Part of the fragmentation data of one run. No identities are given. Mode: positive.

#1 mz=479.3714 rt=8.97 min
m_z = { 479.374, 436.361, 435.362, 285.183, 268.178, 267.172, 116.995, 100.987, 98.984 };
I = { 25, 45, 95, 16, 25, 106, 49, 12, 999 };

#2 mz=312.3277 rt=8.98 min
m_z = { 312.330, 295.267, 270.941, 270.705, 270.314, 270.278, 269.143, 256.113, 192.065, 165.149, 140.052, 131.086 };
I = { 999, 63, 34, 32, 39, 32, 36, 61, 71, 63, 36, 49 };

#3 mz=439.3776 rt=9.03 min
m_z = { 439.378, 437.250, 268.178, 215.253, 177.169, 133.091, 123.116, 118.998, 116.996, 116.921, 100.988, 99.990, 98.984, 85.102, 80.974 };
I = { 147, 26, 29, 11, 12, 20, 27, 12, 66, 10, 199, 20, 999, 24, 29 };

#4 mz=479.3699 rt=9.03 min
m_z = { 479.369, 476.408, 463.417, 437.362, 436.358, 435.358, 432.358, 431.354, 268.174, 267.174, 253.040, 127.147, 116.995, 100.992, 98.984, 80.976 };
I = { 88, 12, 10, 18, 30, 86, 12, 20, 19, 135, 10, 13, 40, 13, 999, 19 };

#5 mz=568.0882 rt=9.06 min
m_z = { 566.574, 565.559, 548.530, 524.267, 457.179, 434.148, 425.301, 327.338, 312.327, 312.294, 311.309, 310.309, 291.230, 282.281, 233.172, 216.164, 175.132, 157.123, 137.110, 132.101, 117.092, 115.077, 108.084, 101.100, 99.081, 98.984, 95.088, 89.058 };
I = { 351, 215, 118, 100, 106, 136, 130, 200, 206, 148, 148, 533, 306, 357, 403, 97, 730, 179, 100, 100, 999, 139, 100, 106, 121, 154, 97, 118 };

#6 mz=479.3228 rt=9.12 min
m_z = { 479.322, 477.378, 477.290, 474.413, 465.375, 436.366, 435.362, 435.298, 433.368, 418.408, 416.116, 282.287, 279.288, 269.046, 268.176, 267.171, 250.252, 207.103, 169.196, 158.020, 151.076, 127.149, 116.992, 109.100, 100.989, 98.984 };
I = { 177, 11, 12, 11, 15, 96, 134, 11, 17, 13, 15, 14, 11, 13, 48, 108, 27, 12, 11, 12, 12, 10, 44, 12, 19, 999 };

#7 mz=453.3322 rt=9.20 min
m_z = { 453.337, 451.323, 450.467, 435.351, 391.209, 370.198, 351.111, 333.210, 308.195, 283.264, 268.170, 267.173, 265.250, 247.239, 227.202, 223.256, 221.219, 188.040, 187.038, 173.154, 169.165, 163.148, 155.143, 151.144, 138.990, 129.094, 98.985, 96.087 };
I = { 999, 48, 36, 152, 29, 30, 34, 36, 31, 38, 34, 101, 97, 25, 40, 34, 44, 70, 587, 25, 31, 25, 34, 41, 33, 37, 475, 47 };

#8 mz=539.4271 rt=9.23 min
m_z = { 539.430, 537.535, 537.496, 537.258, 536.581, 536.518, 524.507, 522.524, 435.358, 372.103, 299.312, 283.284, 282.282, 281.290, 279.328, 270.272, 268.294, 267.204, 240.268, 238.257, 228.233, 205.082, 200.918, 180.918, 102.126, 102.074, 101.069, 98.982 };
I = { 999, 42, 24, 16, 15, 18, 23, 53, 21, 15, 20, 39, 79, 22, 16, 23, 16, 17, 15, 18, 16, 16, 15, 22, 30, 62, 32, 51 };

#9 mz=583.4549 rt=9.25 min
m_z = { 583.456, 581.916, 581.434, 580.523, 580.260, 564.520, 558.266, 490.345, 436.350, 359.362, 331.955, 325.304, 298.292, 287.180, 274.984, 233.173, 229.141, 217.192, 175.137, 164.113, 152.085, 151.089, 150.032, 147.055, 137.104, 108.015, 98.986, 83.088 };
I = { 999, 85, 82, 17, 18, 24, 19, 17, 16, 16, 18, 21, 17, 18, 17, 48, 17, 16, 20, 26, 24, 23, 17, 45, 17, 16, 31, 17 };

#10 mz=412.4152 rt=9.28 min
m_z = { 412.417, 410.472, 410.363, 395.396, 394.417, 360.280, 287.277, 259.237, 217.134, 133.085, 117.089, 98.983 };
I = { 999, 47, 51, 67, 33, 26, 44, 44, 29, 36, 37, 37 };

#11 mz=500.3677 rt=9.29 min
m_z = { 500.369, 497.355, 497.289, 483.480, 481.467, 480.479, 476.390, 458.333, 457.337, 439.838, 438.371, 437.357, 379.307, 376.262, 310.183, 290.095, 260.088, 256.256, 217.114, 216.113, 203.126, 188.117, 185.067, 166.032, 155.030, 123.055, 98.986, 87.044 };
I = { 571, 43, 44, 60, 48, 98, 46, 144, 596, 44, 44, 50, 84, 62, 46, 59, 144, 62, 164, 999, 55, 41, 73, 82, 52, 75, 39, 48 };

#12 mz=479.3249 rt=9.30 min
m_z = { 479.322, 437.349, 436.365, 435.359, 433.303, 432.354, 431.351, 419.254, 337.228, 319.164, 268.186, 267.171, 177.023, 175.112, 151.075, 135.079, 124.938, 116.995, 98.984 };
I = { 270, 13, 40, 131, 13, 40, 64, 10, 11, 13, 35, 76, 11, 13, 13, 10, 14, 54, 999 };

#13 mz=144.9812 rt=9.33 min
m_z = { 144.983, 131.964, 129.029, 121.966, 104.044, 101.067 };
I = { 198, 202, 27, 999, 98, 32 };

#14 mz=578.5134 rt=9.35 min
m_z = { 578.507, 576.411, 575.416, 557.509, 544.527, 479.217, 367.369, 323.310, 314.068, 305.820, 299.131, 282.279, 281.290, 255.087, 229.156, 226.880, 181.162, 166.099, 165.092, 164.094, 147.036, 144.103, 143.081, 142.182, 142.062, 127.077, 98.985, 83.082 };
I = { 999, 63, 473, 63, 63, 63, 66, 88, 61, 85, 71, 80, 76, 63, 115, 122, 58, 151, 68, 58, 78, 66, 122, 85, 73, 63, 244, 78 };

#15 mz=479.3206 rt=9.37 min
m_z = { 479.324, 464.710, 437.362, 436.364, 435.362, 433.374, 431.348, 311.138, 299.076, 297.254, 281.246, 268.176, 267.171, 243.090, 230.135, 228.265, 224.118, 207.099, 167.077, 165.055, 164.129, 124.939, 116.995, 113.135, 113.094, 98.985, 87.041, 80.974 };
I = { 389, 12, 21, 81, 199, 12, 34, 42, 16, 11, 12, 14, 99, 12, 16, 15, 13, 16, 19, 14, 13, 22, 50, 12, 16, 999, 11, 13 };

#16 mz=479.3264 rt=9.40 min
m_z = { 479.322, 465.373, 450.415, 436.357, 435.359, 431.344, 425.260, 413.336, 311.128, 283.265, 283.166, 268.172, 267.171, 213.974, 196.175, 195.012, 170.033, 167.067, 165.092, 164.049, 151.071, 135.081, 124.939, 116.997, 101.995, 100.989, 98.984, 85.101 };
I = { 745, 26, 20, 59, 147, 53, 15, 18, 30, 19, 17, 65, 174, 22, 16, 18, 22, 28, 46, 21, 35, 26, 81, 81, 17, 20, 999, 35 };

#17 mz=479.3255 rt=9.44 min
m_z = { 479.325, 476.758, 440.084, 436.360, 435.354, 431.359, 414.351, 409.240, 403.356, 361.202, 312.136, 311.211, 311.140, 284.209, 275.196, 269.179, 267.172, 266.239, 177.112, 175.080, 149.091, 125.947, 124.937, 116.996, 115.114, 100.989, 98.984, 87.044 };
I = { 518, 18, 37, 114, 79, 48, 17, 16, 15, 19, 37, 25, 100, 19, 15, 18, 164, 25, 21, 16, 19, 38, 45, 59, 28, 38, 999, 17 };

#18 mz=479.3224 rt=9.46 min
m_z = { 479.322, 476.324, 436.358, 435.363, 432.882, 432.345, 431.353, 341.319, 311.133, 303.106, 269.174, 268.173, 267.174, 231.135, 151.070, 149.060, 133.085, 131.088, 127.149, 125.087, 124.936, 117.089, 116.991, 100.987, 100.973, 98.984, 89.065, 85.095 };
I = { 593, 16, 35, 125, 12, 30, 82, 14, 27, 17, 14, 49, 121, 12, 12, 17, 19, 14, 16, 17, 56, 23, 36, 40, 14, 999, 27, 19 };

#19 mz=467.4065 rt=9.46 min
m_z = { 467.409, 465.532, 465.391, 465.297, 464.523, 464.367, 464.301, 447.327, 438.471, 433.937, 419.976, 409.143, 313.050, 302.259, 267.151, 264.264, 243.125, 242.286, 230.118, 227.197, 214.259, 205.045, 175.128, 165.094, 149.084 };
I = { 999, 38, 122, 17, 20, 19, 23, 17, 16, 15, 16, 15, 25, 22, 47, 29, 22, 22, 20, 19, 33, 26, 22, 42, 31 };

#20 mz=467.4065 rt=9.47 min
m_z = { 467.408, 465.444, 465.389, 465.346, 465.236, 464.839, 464.513, 463.752, 462.542, 461.090, 450.356, 447.168, 419.328, 398.975, 385.288, 339.231, 295.938, 268.174, 252.180, 242.278, 217.195, 184.890, 183.212, 183.160, 98.983, 89.066, 85.099, 83.085 };
I = { 999, 12, 79, 19, 17, 10, 9, 10, 16, 10, 9, 16, 16, 16, 12, 9, 11, 12, 12, 12, 9, 11, 17, 11, 22, 24, 14, 22 };

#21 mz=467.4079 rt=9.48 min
m_z = { 467.407, 465.420, 465.384, 449.958, 317.766, 254.302, 253.212, 242.275, 95.082 };
I = { 999, 7, 9, 6, 5, 7, 8, 6, 8 };

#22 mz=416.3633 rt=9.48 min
m_z = { 416.365, 399.298, 374.998, 373.313, 373.145, 369.226, 356.181, 305.246, 217.118, 205.127, 192.108, 191.109, 189.126, 177.090, 173.097, 165.089, 163.082, 153.074, 152.080, 151.076, 150.070, 149.126, 123.082, 119.086, 107.051, 97.099 };
I = { 933, 57, 55, 45, 39, 47, 33, 80, 37, 84, 64, 166, 51, 51, 45, 39, 70, 74, 226, 999, 224, 47, 94, 55, 68, 35 };

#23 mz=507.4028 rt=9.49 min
m_z = { 507.400, 505.295, 505.258, 504.554, 504.288, 504.222, 493.371, 413.326, 359.342, 359.258, 355.229, 329.153, 265.273, 256.263, 222.109, 206.109, 202.256, 201.951, 173.114, 166.961, 123.121 };
I = { 999, 36, 65, 36, 161, 47, 51, 32, 60, 52, 51, 34, 52, 36, 71, 37, 47, 45, 36, 30, 65 };

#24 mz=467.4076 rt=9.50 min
m_z = { 467.407, 465.240, 242.287, 183.174 };
I = { 999, 7, 7, 5 };

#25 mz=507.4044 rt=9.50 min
m_z = { 507.405, 505.374, 505.320, 505.261, 505.144, 504.485, 504.442, 504.287, 499.694, 465.391, 463.359, 437.187, 436.817, 422.761, 414.326, 345.210, 329.134, 311.262, 281.194, 273.207, 270.309, 267.172, 251.235, 155.012, 152.011, 125.139, 109.102 };
I = { 999, 55, 113, 78, 74, 71, 61, 145, 61, 155, 94, 65, 97, 52, 61, 65, 84, 87, 55, 87, 52, 74, 81, 100, 68, 87, 65 };

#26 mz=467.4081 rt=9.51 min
m_z = { 467.407, 465.294, 423.399, 421.363, 270.323, 167.105, 155.179, 152.082, 93.070 };
I = { 999, 5, 6, 6, 5, 5, 6, 6, 6 };

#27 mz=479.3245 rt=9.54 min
m_z = { 479.326, 477.726, 477.411, 477.297, 476.336, 465.388, 464.457, 443.320, 436.359, 435.363, 432.352, 432.291, 431.334, 395.054, 371.257, 365.167, 316.266, 311.135, 302.135, 268.185, 267.170, 267.135, 213.989, 124.935, 116.999, 98.984, 85.100, 82.066 };
I = { 999, 17, 12, 14, 14, 11, 16, 19, 22, 83, 21, 14, 15, 13, 17, 13, 12, 58, 11, 25, 110, 17, 11, 20, 56, 515, 12, 12 };

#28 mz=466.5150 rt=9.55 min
m_z = { 464.517, 464.416, 463.184, 434.332, 421.318, 408.172, 407.263, 405.300, 404.204, 394.412, 369.279, 366.286, 362.266, 198.162, 191.111, 179.182, 113.133, 98.984, 85.102 };
I = { 523, 999, 428, 404, 476, 452, 809, 642, 380, 428, 642, 571, 428, 642, 547, 452, 404, 642, 523 };

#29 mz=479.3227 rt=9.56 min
m_z = { 479.324, 476.292, 476.205, 436.366, 435.442, 435.358, 432.357, 431.345, 314.017, 312.134, 311.135, 310.137, 268.186, 267.171, 253.280, 220.182, 198.194, 167.077, 161.090, 124.936, 116.995, 107.965, 100.978, 100.122, 99.118, 98.984, 97.101, 90.972 };
I = { 999, 13, 15, 60, 17, 109, 32, 24, 12, 25, 58, 15, 24, 74, 13, 12, 21, 12, 12, 20, 69, 13, 12, 15, 24, 525, 16, 12 };

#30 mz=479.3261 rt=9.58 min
m_z = { 479.322, 477.389, 476.389, 476.345, 476.289, 472.011, 464.196, 437.375, 436.366, 435.366, 432.342, 431.881, 380.720, 364.253, 329.168, 313.143, 312.137, 311.133, 270.189, 268.180, 267.176, 227.201, 124.937, 123.081, 98.984 };
I = { 999, 11, 13, 22, 13, 12, 16, 13, 31, 76, 10, 21, 12, 13, 22, 13, 19, 54, 14, 11, 81, 13, 49, 19, 510 };

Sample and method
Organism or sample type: Homo sapiens
Mass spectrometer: maXis impact HD
Preparation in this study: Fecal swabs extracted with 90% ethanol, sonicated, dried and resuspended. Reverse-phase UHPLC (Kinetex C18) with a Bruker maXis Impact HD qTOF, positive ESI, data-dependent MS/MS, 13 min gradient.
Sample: method: reverse-phase C18 LC-MS, maXis Impact HD qTOF; extract: 90% ethanol-water; material: stool (fecal swab)
Dataset: American Gut Phase 1 - Metabolomics
Keywords: human, stool, fecal, metabolome
